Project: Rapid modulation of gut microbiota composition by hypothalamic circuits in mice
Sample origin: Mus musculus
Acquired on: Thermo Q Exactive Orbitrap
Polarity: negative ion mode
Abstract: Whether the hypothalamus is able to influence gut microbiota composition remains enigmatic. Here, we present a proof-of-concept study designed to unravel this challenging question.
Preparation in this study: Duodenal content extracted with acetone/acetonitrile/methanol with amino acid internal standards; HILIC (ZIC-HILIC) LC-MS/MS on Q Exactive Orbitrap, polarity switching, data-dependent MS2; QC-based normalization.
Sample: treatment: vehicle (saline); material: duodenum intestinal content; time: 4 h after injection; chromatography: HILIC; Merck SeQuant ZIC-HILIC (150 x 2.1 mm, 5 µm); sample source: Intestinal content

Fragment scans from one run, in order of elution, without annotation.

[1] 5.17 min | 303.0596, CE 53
{"mzs": [88.0463, 91.9913, 108.0216, 109.0251, 116.1216, 133.0062, 151.0279, 152.0310, 285.3376], "intensities": [350, 537, 999, 374, 362, 367, 564, 544, 360]}

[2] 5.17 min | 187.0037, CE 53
{"mzs": [86.0977, 91.9880, 91.9942, 108.0217, 151.0273], "intensities": [342, 653, 999, 653, 735]}

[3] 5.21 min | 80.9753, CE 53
{"mzs": [53.7147, 60.9335, 68.9036, 77.3725], "intensities": [928, 843, 995, 999]}

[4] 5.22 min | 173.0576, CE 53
{"mzs": [51.1192, 52.4792, 58.0298, 58.8566, 71.6348, 75.6595, 76.3224, 80.7871, 85.6722, 91.9888, 92.5259, 97.5717, 117.2357, 164.5584], "intensities": [270, 315, 999, 316, 305, 286, 281, 318, 362, 355, 381, 394, 342, 337]}

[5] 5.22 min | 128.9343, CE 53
{"mzs": [84.9437, 87.0384, 91.9886, 91.9947, 117.9773], "intensities": [999, 207, 809, 427, 224]}

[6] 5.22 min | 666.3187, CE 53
{"mzs": [79.9578, 80.9658, 81.9537, 82.9615, 106.9818, 107.0680, 108.9783, 515.2864, 516.2853], "intensities": [999, 157, 624, 111, 62, 41, 49, 197, 731]}

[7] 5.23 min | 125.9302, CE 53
{"mzs": [50.1658, 54.7396, 57.0976, 61.7913, 63.8532, 66.1387, 71.2856, 87.2667, 91.9888, 125.9307], "intensities": [398, 460, 436, 511, 444, 431, 441, 526, 540, 999]}

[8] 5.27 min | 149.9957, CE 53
{"mzs": [79.9578, 106.0058, 120.9232, 149.9958], "intensities": [350, 790, 301, 999]}

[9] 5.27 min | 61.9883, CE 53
{"mzs": [61.9883], "intensities": [999]}

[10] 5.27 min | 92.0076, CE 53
{"mzs": [74.0525, 77.3510, 82.2344, 82.4122], "intensities": [853, 999, 912, 844]}

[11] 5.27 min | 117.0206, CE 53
{"mzs": [73.0296, 91.9873, 91.9933, 99.0099, 117.0205], "intensities": [999, 103, 135, 71, 232]}

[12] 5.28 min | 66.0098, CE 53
{"mzs": [51.7897, 66.0098], "intensities": [17, 999]}
